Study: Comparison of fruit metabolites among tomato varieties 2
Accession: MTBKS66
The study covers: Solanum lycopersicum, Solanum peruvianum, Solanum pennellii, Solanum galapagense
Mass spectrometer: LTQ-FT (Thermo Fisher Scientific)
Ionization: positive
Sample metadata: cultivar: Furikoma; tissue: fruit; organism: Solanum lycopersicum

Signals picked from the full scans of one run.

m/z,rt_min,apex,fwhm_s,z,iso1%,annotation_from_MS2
578.407,22.25,1.1e6,7,1,39,
517.782,22.25,1.1e6,7,2,56,
526.295,22.25,3.5e5,7,2,45,
457.157,22.25,1.8e5,7,-,-,
517.773,22.25,1.6e5,7,2,45,
872.508,22.25,8.4e4,7,-,-,
416.354,22.25,8.1e4,7,-,-,
436.756,22.25,6.5e4,7,-,-,
380.032,22.34,1.2e5,111,-,-,
376.038,22.37,4.0e5,61,1,15,
776.960,22.40,1.4e5,9,-,-,
970.699,22.40,1.1e5,9,2,107,
765.555,22.43,5.4e5,9,-,-,
765.756,22.43,4.6e5,9,-,-,
765.356,22.43,4.1e5,9,1,23,
235.181,22.43,3.9e5,43,1,11,
956.693,22.43,3.7e5,9,1,13,
765.956,22.43,3.3e5,9,-,-,
765.156,22.43,2.1e5,9,-,-,
766.157,22.43,1.7e5,9,-,-,
776.760,22.43,1.3e5,9,-,-,
956.193,22.43,1.2e5,9,-,-,
777.160,22.43,1.1e5,9,-,-,
777.360,22.43,8.3e4,9,-,-,
785.567,22.43,6.3e4,7,-,-,
956.443,22.46,3.1e5,9,2,101,
957.193,22.46,2.1e5,9,-,-,
923.292,22.46,1.4e5,7,1,33,
834.585,22.46,1.1e5,9,-,-,
834.184,22.46,6.9e4,9,-,-,
834.384,22.49,1.2e5,9,-,-,
742.938,22.49,1.1e5,9,-,-,
142.098,22.49,9.2e4,20,-,-,
743.138,22.49,8.8e4,7,-,-,
834.785,22.49,8.6e4,9,-,-,
928.422,22.49,8.2e4,7,-,-,
742.737,22.49,7.8e4,13,-,-,
928.173,22.49,6.9e4,6,2,104,
235.181,22.55,3.3e5,7,1,17,
810.416,22.55,2.1e5,217,-,-,
540.613,22.58,6.2e4,184,-,-,
808.765,22.61,7.0e4,8,-,-,
808.966,22.61,6.2e4,8,-,-,
517.134,22.64,1.1e5,10,1,25,
235.180,22.71,3.4e5,12,1,13,
609.281,22.88,4.2e5,187,1,34,
235.181,22.88,3.4e5,8,-,-,
609.270,22.88,7.4e4,44,-,-,
377.042,22.88,6.8e4,40,1,9,
142.098,22.97,6.9e4,17,-,-,
1048.570,23.00,6.7e4,9,-,-,
457.207,23.03,6.0e5,8,1,21,
457.201,23.03,8.5e4,8,1,22,
235.181,23.06,3.7e5,23,1,13,
380.033,23.06,1.2e5,21,-,-,
376.039,23.08,4.1e5,15,-,-,
679.299,23.14,5.1e5,8,1,34,
142.098,23.17,8.4e4,5,-,-,
1133.758,23.17,6.6e4,5,-,-,
1093.456,23.20,1.8e5,7,-,-,
1094.749,23.20,9.9e4,7,-,-,
1093.047,23.22,6.9e4,10,-,-,
1093.255,23.25,4.0e6,10,2,80,
1093.227,23.25,1.3e6,7,1,10,
1093.473,23.25,7.7e5,5,1,9,
1092.734,23.25,5.2e5,9,-,-,
1092.947,23.25,2.9e5,9,-,-,
1093.972,23.25,2.5e5,7,-,-,
1457.576,23.25,1.6e5,7,-,-,
1456.694,23.25,1.4e5,7,3,219,
1457.243,23.25,1.2e5,7,1,50,
1092.699,23.25,1.2e5,9,-,-,
1456.912,23.25,1.1e5,7,1,109,
1457.303,23.25,9.7e4,9,1,52,
1456.971,23.25,9.6e4,9,-,-,
1457.640,23.25,9.4e4,10,-,-,
1093.005,23.28,2.8e6,10,2,147,
1092.758,23.28,1.1e6,9,-,-,
1093.717,23.28,3.8e5,7,-,-,
1093.432,23.28,1.5e5,10,-,-,
142.098,23.28,1.3e5,10,-,-,
1093.286,23.28,1.1e5,9,-,-,
1135.787,23.34,3.1e5,9,2,85,
1135.537,23.34,2.2e5,7,2,112,
1107.508,23.37,1.9e6,8,2,80,
1107.260,23.37,1.4e6,8,2,145,
1107.475,23.37,2.6e5,8,-,-,
1107.723,23.37,2.3e5,7,-,-,
1107.973,23.37,1.6e5,8,-,-,
1106.983,23.37,1.2e5,7,-,-,
1108.224,23.37,9.2e4,8,-,-,
1476.024,23.37,7.8e4,7,-,-,
1476.359,23.37,7.8e4,8,3,141,
1107.942,23.37,7.4e4,7,-,-,
1107.012,23.40,5.5e5,8,-,-,
235.181,23.40,3.2e5,12,1,15,
1277.337,23.42,1.1e5,7,-,-,
679.299,23.45,3.0e6,8,1,35,
679.285,23.48,4.1e5,6,1,32,
235.181,23.48,3.0e5,5,1,15,
457.208,23.50,6.1e5,10,1,2,
458.211,23.50,1.3e5,10,-,-,
457.202,23.50,1.1e5,8,1,17,
235.181,23.53,3.7e5,14,-,-,
987.390,23.56,7.7e4,8,1,63,
1164.038,23.59,9.1e4,7,2,70,
1163.787,23.59,6.9e4,7,2,125,
693.277,23.65,1.2e5,9,1,40,
609.270,23.65,7.6e4,115,-,-,
377.042,23.65,6.2e4,33,-,-,
142.098,23.65,6.2e4,42,-,-,
235.180,23.85,3.6e5,21,1,14,
677.282,23.92,1.5e5,11,1,35,
377.041,23.99,6.5e4,12,-,-,
379.039,23.99,6.1e4,6,-,-,
540.612,24.24,6.1e4,109,-,-,
235.181,24.59,3.3e5,8,-,-,
380.032,24.59,1.2e5,94,-,-,
377.041,24.59,6.5e4,27,-,-,
235.180,24.73,3.5e5,58,1,16,
807.344,24.83,2.4e5,12,1,43,
142.097,24.89,6.4e4,19,1,9,
224.186,25.05,1.5e5,11,1,10,
679.165,25.05,1.0e5,9,1,36,
207.159,25.05,9.1e4,9,-,-,
807.344,25.17,2.9e5,10,1,41,
235.180,25.20,3.4e5,25,-,-,
235.180,25.30,3.5e5,31,1,13,
380.033,25.40,1.2e5,8,-,-,
379.038,25.60,6.6e4,131,-,-,
525.269,25.60,6.5e4,16,1,32,
142.097,25.70,6.1e4,30,-,-,
235.180,25.84,3.5e5,32,1,16,
377.041,25.84,6.6e4,55,-,-,
541.264,25.87,9.2e4,8,1,30,
235.180,25.94,3.5e5,6,1,13,
609.270,25.97,8.0e4,103,-,-,
289.071,26.11,8.9e4,8,-,-,
235.180,26.31,3.5e5,44,-,-,
541.264,26.41,3.0e5,10,1,29,
380.032,26.48,1.3e5,30,-,-,
235.181,26.54,3.4e5,14,1,16,
540.946,26.58,6.3e4,147,-,-,
841.328,26.89,1.3e5,10,1,49,
235.181,26.99,3.2e5,10,-,-,
235.180,27.06,3.5e5,27,1,15,
235.180,27.31,3.6e5,30,1,15,
380.032,27.38,1.3e5,59,-,-,
379.039,27.66,6.1e4,13,-,-,
235.180,27.70,3.5e5,67,1,14,
377.041,27.70,6.3e4,21,-,-,
380.032,27.74,1.2e5,13,-,-,
235.181,27.77,3.3e5,9,1,15,
377.041,28.17,6.6e4,18,-,-,
273.075,28.31,2.9e6,10,1,15,
274.079,28.40,2.0e5,5,1,13,
273.076,28.43,5.8e5,8,-,-,
235.180,28.70,3.5e5,23,-,-,
380.032,28.70,1.3e5,42,-,-,
235.181,28.88,3.2e5,9,1,17,
235.180,29.02,3.4e5,31,-,-,
380.032,29.16,1.3e5,12,1,18,
377.041,29.19,6.1e4,64,-,-,
380.032,29.43,1.3e5,33,-,-,
235.180,29.50,3.7e5,39,1,15,
377.041,29.87,7.0e4,98,-,-,
379.039,30.26,6.7e4,12,1,9,
235.180,30.30,3.7e5,25,-,-,
316.285,30.39,1.7e5,9,1,20,
235.180,30.56,3.7e5,18,1,14,
379.038,30.59,6.8e4,85,-,-,
235.181,30.73,3.2e5,10,-,-,
235.180,31.09,3.7e5,26,1,16,
235.180,31.19,3.7e5,27,1,16,
235.181,31.26,3.8e5,14,-,-,
377.041,31.26,7.0e4,35,-,-,
318.300,31.49,4.9e5,8,1,17,
235.180,31.60,3.8e5,26,1,15,
235.181,31.67,3.5e5,8,1,16,
376.039,32.04,4.1e5,8,1,15,
235.180,32.04,3.9e5,10,-,-,
235.181,32.14,3.6e5,8,1,16,
380.033,32.14,1.1e5,12,-,-,
235.180,32.21,3.9e5,20,1,15,
376.039,32.24,4.4e5,16,1,15,
235.180,32.48,4.0e5,26,-,-,
376.039,32.51,4.2e5,8,-,-,
379.039,32.61,6.1e4,51,-,-,
235.180,32.67,3.9e5,14,-,-,
380.032,32.67,1.3e5,67,1,15,
376.039,32.71,4.1e5,8,-,-,
228.196,32.90,8.4e4,11,1,15,
376.038,32.93,4.4e5,588,-,-,
235.181,32.93,4.0e5,11,1,16,
376.038,33.08,4.3e5,28,-,-,
377.041,33.17,6.9e4,24,-,-,
379.039,33.26,7.2e4,47,1,10,
235.180,33.46,4.2e5,62,1,14,
377.042,33.61,6.6e4,38,-,-,
266.232,33.71,1.0e5,6,1,13,
377.042,33.77,6.4e4,12,-,-,
235.181,33.90,4.2e5,45,1,15,
379.039,33.93,6.7e4,36,-,-,
249.206,33.96,1.7e5,28,-,-,
266.232,34.05,3.9e5,10,1,15,
249.206,34.11,4.2e5,12,1,12,
387.180,34.11,1.5e5,10,1,21,
266.233,34.13,4.6e5,11,1,13,
249.206,34.13,4.1e5,17,1,13,
271.188,34.13,8.1e4,18,1,19,
378.036,34.19,4.2e5,7,1,15,
235.181,34.24,3.9e5,7,1,2,
266.233,34.24,3.1e5,7,-,-,
376.038,34.30,4.4e5,59,-,-,
253.082,34.43,4.0e5,10,-,-,
377.041,34.43,6.7e4,11,-,-,
253.085,34.46,8.3e6,11,1,14,
505.164,34.46,1.7e6,10,1,34,
294.112,34.46,1.1e5,11,-,-,
506.161,34.49,9.8e4,11,-,-,
861.360,34.51,8.0e4,16,1,43,
254.089,34.54,7.3e5,5,1,5,
235.180,34.57,3.7e5,8,-,-,
235.180,34.60,3.9e5,15,-,-,
254.090,34.60,2.9e5,10,-,-,
376.039,34.62,3.9e5,6,-,-,
235.181,34.70,4.0e5,6,-,-,
378.035,34.76,4.5e5,43,-,-,
236.184,34.78,6.1e4,17,-,-,
235.181,34.87,4.5e5,31,-,-,
266.233,34.99,6.3e4,27,-,-,
236.184,35.08,6.4e4,20,-,-,
377.042,35.26,7.6e4,57,-,-,
235.181,35.29,4.5e5,17,-,-,
378.036,35.38,4.7e5,8,-,-,
235.181,35.42,4.7e5,26,1,14,
235.181,35.60,4.3e5,7,-,-,
378.035,35.69,4.8e5,20,-,-,
780.555,35.75,2.5e5,429,1,47,
235.181,35.91,4.5e5,7,1,16,
811.419,35.94,8.9e4,1262,-,-,
518.325,35.94,8.0e4,13,1,28,
378.035,36.00,4.7e5,24,-,-,
235.181,36.06,4.8e5,40,-,-,
378.035,36.23,4.7e5,16,-,-,
327.009,36.26,1.2e5,13,1,9,
235.181,36.29,4.8e5,6,-,-,
378.035,36.45,4.7e5,26,-,-,
235.181,36.54,4.7e5,16,1,1,
236.184,36.54,7.1e4,45,-,-,
379.039,36.63,7.4e4,131,-,-,
518.325,36.63,6.7e4,10,1,24,
235.181,36.93,5.0e5,33,1,13,
377.042,36.96,7.5e4,61,-,-,
478.294,37.13,2.6e5,10,1,22,
236.184,37.24,7.3e4,23,-,-,
235.181,37.36,5.1e5,24,-,-,
377.042,37.36,7.9e4,67,-,-,
235.181,37.53,5.0e5,26,1,14,
478.294,37.83,1.9e5,10,1,19,
235.181,37.99,4.8e5,14,-,-,
415.212,38.02,5.3e5,10,1,19,
432.239,38.02,1.8e5,12,1,23,
846.448,38.02,1.2e5,10,1,44,
1023.491,38.02,1.2e5,14,1,55,
790.247,38.02,9.6e4,14,1,38,
415.207,38.02,7.6e4,10,1,19,
379.040,38.17,6.8e4,9,-,-,
235.181,38.20,5.2e5,25,1,14,
540.948,38.20,8.7e4,526,-,-,
778.542,38.38,1.3e5,202,-,-,
235.181,38.47,5.1e5,20,-,-,
380.033,38.47,1.5e5,243,1,17,
235.181,38.59,4.8e5,7,-,-,
782.570,38.62,4.5e5,425,-,-,
379.039,38.62,7.4e4,19,-,-,
779.545,38.67,6.1e4,190,-,-,
235.181,38.78,5.2e5,19,-,-,
520.341,38.81,3.9e5,13,1,25,
235.181,38.89,5.5e5,55,-,-,
540.614,38.89,1.1e5,740,-,-,
377.042,38.92,7.5e4,28,-,-,
235.181,39.10,5.0e5,9,1,14,
379.039,39.13,7.0e4,57,-,-,
377.042,39.19,6.9e4,9,-,-,
783.574,39.22,2.1e5,426,-,-,
236.184,39.22,6.4e4,9,-,-,
235.181,39.32,5.3e5,7,-,-,
235.181,39.44,5.1e5,7,-,-,
236.184,39.59,8.2e4,17,-,-,
520.341,39.67,4.1e5,13,1,26,
235.181,39.81,5.4e5,26,1,1,
235.181,39.87,4.9e5,7,-,-,
377.042,39.93,7.9e4,67,-,-,
454.294,39.96,3.1e5,12,1,24,
235.181,40.23,5.4e5,20,-,-,
235.181,40.55,5.5e5,46,-,-,
378.035,40.58,5.4e5,234,1,13,
377.042,40.58,7.5e4,19,-,-,
235.181,40.61,5.0e5,7,-,-,
377.042,40.88,7.9e4,104,-,-,
235.181,41.08,5.6e5,7,-,-,
235.181,41.14,5.5e5,16,-,-,
235.181,41.37,6.2e5,18,1,13,
378.036,41.37,5.9e5,449,-,-,
380.033,41.37,1.6e5,376,1,16,
338.342,41.45,2.2e5,87,-,-,C22H44NO+
235.181,41.53,5.4e5,10,-,-,
379.039,41.64,8.3e4,87,-,-,
235.181,41.79,5.3e5,12,-,-,
338.343,42.07,1.2e5,12,-,-,C22H44NO+
235.181,42.09,6.0e5,24,-,-,
236.184,42.24,7.9e4,32,-,-,
338.343,42.38,8.9e4,24,-,-,
235.181,42.69,5.8e5,37,-,-,
759.557,42.72,6.3e4,183,1,27,
496.341,42.97,3.9e5,19,1,22,
236.185,43.10,6.1e4,10,-,-,
759.576,43.16,6.2e5,273,1,24,
235.181,43.22,5.7e5,30,1,13,
758.571,43.25,1.4e6,271,-,-,
379.040,43.25,6.9e4,78,-,-,
758.553,43.50,1.6e5,233,-,-,
236.184,43.72,7.8e4,43,-,-,
235.181,43.85,5.4e5,8,-,-,
235.181,44.09,5.8e5,51,-,-,
235.181,44.38,5.9e5,8,-,-,
236.184,44.50,7.4e4,30,-,-,
235.181,44.60,5.9e5,21,-,-,
377.043,44.60,7.9e4,165,-,-,
235.181,44.75,5.8e5,44,1,14,
235.181,44.88,5.9e5,9,-,-,
235.181,45.21,5.5e5,9,1,14,
380.034,45.33,1.4e5,7,-,-,
235.181,45.45,6.0e5,57,1,1,
236.185,45.45,7.8e4,13,-,-,
377.042,45.57,8.1e4,103,-,-,
235.181,45.63,5.5e5,7,-,-,
379.040,45.66,7.9e4,187,-,-,
236.184,45.75,7.9e4,7,-,-,
236.184,45.84,7.7e4,14,-,-,
236.185,45.89,7.3e4,7,-,-,
380.034,45.93,1.2e5,9,-,-,
235.181,45.98,5.8e5,7,-,-,
235.181,46.10,5.5e5,7,-,-,
756.559,46.48,1.2e5,292,-,-,
235.181,46.51,6.2e5,59,-,-,
235.181,46.85,6.1e5,8,1,14,
235.181,47.05,5.3e5,7,-,-,
377.042,47.07,7.9e4,17,-,-,
235.181,47.38,6.4e5,15,1,13,
236.185,47.48,7.1e4,10,-,-,
740.525,47.68,4.0e5,106,-,-,
235.181,47.76,6.2e5,46,-,-,
741.530,47.79,1.6e5,101,1,20,
235.181,48.01,5.9e5,9,-,-,
235.181,48.16,6.0e5,7,1,15,
235.181,48.24,6.2e5,26,1,14,
377.042,48.24,7.7e4,21,-,-,
379.039,48.42,7.9e4,149,-,-,
235.181,48.59,5.6e5,11,-,-,
235.181,48.71,6.3e5,35,1,13,
236.185,48.85,7.1e4,16,-,-,
235.181,49.15,6.3e5,30,1,14,
236.184,49.39,8.6e4,20,-,-,
379.040,49.45,6.6e4,11,-,-,
235.181,49.47,5.9e5,7,-,-,
235.181,49.57,6.0e5,47,-,-,
235.181,49.69,5.9e5,13,-,-,
235.179,49.87,6.7e4,18,-,-,
236.184,49.90,8.4e4,35,-,-,
235.181,50.42,6.3e5,53,1,14,
380.033,50.42,1.5e5,482,1,17,
235.181,50.51,6.1e5,17,-,-,
377.042,50.82,8.7e4,185,-,-,
235.181,50.88,6.1e5,7,1,14,
235.181,51.16,6.3e5,37,1,12,
714.509,51.25,8.1e4,92,-,-,
236.185,51.28,7.6e4,11,-,-,
235.181,51.41,6.0e5,19,-,-,
716.570,51.47,7.1e4,45,1,38,
235.181,51.56,5.7e5,6,-,-,
784.588,51.59,1.2e5,150,1,42,
379.039,51.66,7.9e4,138,-,-,
235.181,51.87,5.3e5,7,-,-,
235.181,51.93,5.9e5,24,-,-,
235.181,52.05,6.1e5,38,-,-,
236.184,52.14,8.8e4,49,-,-,
377.042,52.36,7.9e4,90,-,-,
235.179,52.39,6.9e4,18,-,-,
235.181,52.79,5.6e5,17,1,14,
1139.660,52.82,7.5e4,609,-,-,
235.181,52.85,5.8e5,30,1,14,
236.184,53.01,8.2e4,13,-,-,
236.184,53.10,8.1e4,40,-,-,
235.181,53.31,5.9e5,67,-,-,
1124.688,53.31,1.2e5,187,-,-,
794.583,53.47,6.2e4,31,-,-,
379.039,53.64,6.2e4,22,-,-,
236.185,53.67,7.4e4,8,-,-,
